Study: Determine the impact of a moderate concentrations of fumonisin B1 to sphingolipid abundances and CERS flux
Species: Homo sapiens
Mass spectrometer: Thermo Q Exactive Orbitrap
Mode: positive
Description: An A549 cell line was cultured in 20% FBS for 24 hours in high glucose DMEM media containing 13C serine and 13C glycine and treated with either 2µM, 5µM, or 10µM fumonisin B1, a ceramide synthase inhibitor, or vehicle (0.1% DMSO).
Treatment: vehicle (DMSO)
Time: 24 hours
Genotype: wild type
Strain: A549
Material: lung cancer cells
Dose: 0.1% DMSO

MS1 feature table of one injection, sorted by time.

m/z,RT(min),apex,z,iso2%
1003.854,12.84,1.7e5,-,-
784.668,12.85,1.3e6,1,89
806.649,12.85,5.8e5,1,-
1136.805,12.85,5.2e5,1,74
606.610,12.85,2.7e5,-,-
1158.786,12.85,2.5e5,1,92
644.599,12.85,2.4e5,-,-
766.657,12.86,5.6e5,1,89
641.512,12.86,2.5e5,-,-
956.865,12.86,1.8e5,-,-
937.806,12.86,1.7e5,-,-
636.557,12.87,5.4e5,-,-
591.572,12.87,3.8e5,1,-
919.853,12.87,1.6e5,-,-
732.591,12.87,1.7e6,1,31
820.584,12.87,5.9e5,1,-
827.692,12.87,4.1e5,-,-
601.520,12.87,3.3e5,-,-
846.638,12.88,1.3e6,1,-
804.592,12.88,8.4e5,1,-
657.583,12.88,5.3e5,1,-
917.684,12.88,5.3e5,1,-
850.629,12.88,4.9e5,-,-
1000.825,12.88,2.0e5,-,-
1006.882,12.88,2.0e5,-,-
641.588,12.88,1.6e5,-,-
957.581,12.88,1.6e5,-,-
783.611,12.89,4.9e5,1,-
902.343,12.89,1.8e5,-,-
832.665,12.90,8.1e5,1,95
630.619,12.90,3.9e5,1,-
839.661,12.90,3.4e5,-,-
867.611,12.90,2.2e5,-,-
753.717,12.90,2.1e5,-,-
780.554,12.90,1.7e5,-,-
823.663,12.90,1.6e5,-,-
990.746,12.91,1.0e6,1,73
916.680,12.91,9.3e5,-,-
792.669,12.91,7.2e5,1,-
826.626,12.91,5.4e5,-,-
